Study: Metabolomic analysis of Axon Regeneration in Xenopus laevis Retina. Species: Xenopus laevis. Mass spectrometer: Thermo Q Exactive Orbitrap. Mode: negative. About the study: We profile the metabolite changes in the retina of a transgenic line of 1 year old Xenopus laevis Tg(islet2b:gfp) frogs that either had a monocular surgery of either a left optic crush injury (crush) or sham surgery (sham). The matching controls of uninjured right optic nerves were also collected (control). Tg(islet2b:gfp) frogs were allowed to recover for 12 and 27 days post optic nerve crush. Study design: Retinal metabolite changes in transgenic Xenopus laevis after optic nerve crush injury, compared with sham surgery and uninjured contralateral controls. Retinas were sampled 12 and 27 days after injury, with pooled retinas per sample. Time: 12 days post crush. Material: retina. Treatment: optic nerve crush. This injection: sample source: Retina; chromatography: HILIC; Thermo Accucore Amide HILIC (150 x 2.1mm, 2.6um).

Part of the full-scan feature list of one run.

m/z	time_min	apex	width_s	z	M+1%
87.719	2.85	3.8e3	9	-	-
297.869	2.85	2.6e3	24	-	-
148.006	2.87	5.7e4	9	1	6
107.993	2.87	5.3e4	10	-	-
248.960	2.87	3.6e4	6	-	-
235.926	2.87	3.1e4	8	1	6
178.815	2.87	2.8e4	8	-	-
300.097	2.87	2.8e4	8	-	-
174.094	2.87	2.6e4	5	-	-
164.004	2.87	2.5e4	5	-	-
314.112	2.87	2.3e4	8	-	-
156.056	2.87	2.0e4	6	-	-
146.938	2.87	1.9e4	6	-	-
262.976	2.87	1.7e4	113	-	-
118.004	2.87	1.7e4	42	-	-
316.948	2.87	1.6e4	6	-	-
325.184	2.87	1.4e4	8	1	19
383.157	2.87	1.4e4	8	-	-
311.169	2.87	1.2e4	8	-	-
146.965	2.87	1.2e4	6	-	-
392.193	2.87	1.1e4	23	-	-
162.902	2.87	1.1e4	8	-	-
196.946	2.87	1.1e4	6	-	-
252.014	2.87	1.0e4	7	-	-
219.090	2.87	9.9e3	8	-	-
180.989	2.87	9.6e3	39	-	-
104.953	2.87	9.5e3	6	-	-
125.898	2.87	9.4e3	7	-	-
384.936	2.87	9.1e3	7	-	-
264.935	2.87	9.0e3	9	-	-
159.993	2.87	9.0e3	72	-	-
173.004	2.87	8.9e3	7	-	-
275.824	2.87	8.8e3	8	-	-
265.148	2.87	8.7e3	36	-	-
339.200	2.87	8.6e3	7	-	-
191.854	2.87	8.2e3	15	-	-
121.003	2.87	8.2e3	20	-	-
263.115	2.87	8.1e3	8	-	-
382.164	2.87	8.1e3	7	-	-
249.099	2.87	8.0e3	21	-	-
159.844	2.87	7.9e3	6	-	-
119.946	2.87	7.0e3	9	-	-
329.131	2.87	6.9e3	7	-	-
209.061	2.87	6.7e3	6	-	-
197.963	2.87	6.7e3	16	-	-
332.922	2.87	6.6e3	6	-	-
518.075	2.87	6.1e3	24	-	-
337.081	2.87	5.9e3	6	-	-
157.967	2.87	5.8e3	8	-	-
145.941	2.87	5.8e3	17	-	-
258.916	2.87	5.7e3	7	-	-
131.035	2.87	5.4e3	24	-	-
169.873	2.87	5.4e3	8	-	-
181.837	2.87	5.2e3	7	-	-
287.152	2.87	4.9e3	12	-	-
78.918	2.87	4.6e3	8	-	-
75.007	2.87	4.1e3	7	-	-
238.093	2.87	4.1e3	28	-	-
194.924	2.87	4.0e3	26	-	-
423.223	2.87	3.6e3	9	-	-
87.721	2.87	3.5e3	7	-	-
159.007	2.87	3.4e3	12	-	-
400.909	2.87	3.3e3	4	-	-
208.826	2.87	3.3e3	13	-	-
182.039	2.87	3.2e3	22	-	-
991.556	2.87	3.2e3	6	-	-
238.858	2.87	3.2e3	9	-	-
382.100	2.87	3.0e3	24	-	-
299.866	2.87	2.9e3	20	-	-
261.813	2.87	2.9e3	12	-	-
428.122	2.87	2.7e3	19	-	-
126.979	2.87	2.7e3	7	-	-
87.007	2.87	2.6e3	39	-	-
259.816	2.89	2.4e4	6	-	-
206.012	2.89	2.4e4	36	-	-
345.184	2.89	2.0e4	8	-	-
171.007	2.89	1.9e4	7	-	-
298.097	2.89	1.5e4	22	-	-
105.959	2.89	1.4e4	9	-	-
161.841	2.89	1.2e4	8	-	-
173.094	2.89	9.8e3	17	-	-
436.072	2.89	7.5e3	23	-	-
432.097	2.89	7.5e3	7	-	-
199.799	2.89	6.2e3	8	-	-
126.904	2.89	5.7e3	12	-	-
163.846	2.89	4.8e3	9	-	-
438.243	2.89	4.4e3	18	-	-
188.897	2.89	4.3e3	8	-	-
408.179	2.89	4.1e3	16	-	-
197.889	2.89	3.9e3	8	-	-
131.034	2.89	3.8e3	7	-	-
129.055	2.89	3.4e3	8	-	-
275.880	2.89	3.0e3	8	-	-
98.948	2.89	2.8e3	13	-	-
137.008	2.91	3.9e4	3	-	-
170.870	2.91	3.0e4	8	-	-
189.931	2.91	3.0e4	7	-	-
155.970	2.91	2.2e4	7	-	-
158.846	2.91	2.0e4	8	-	-
176.817	2.91	1.9e4	8	-	-
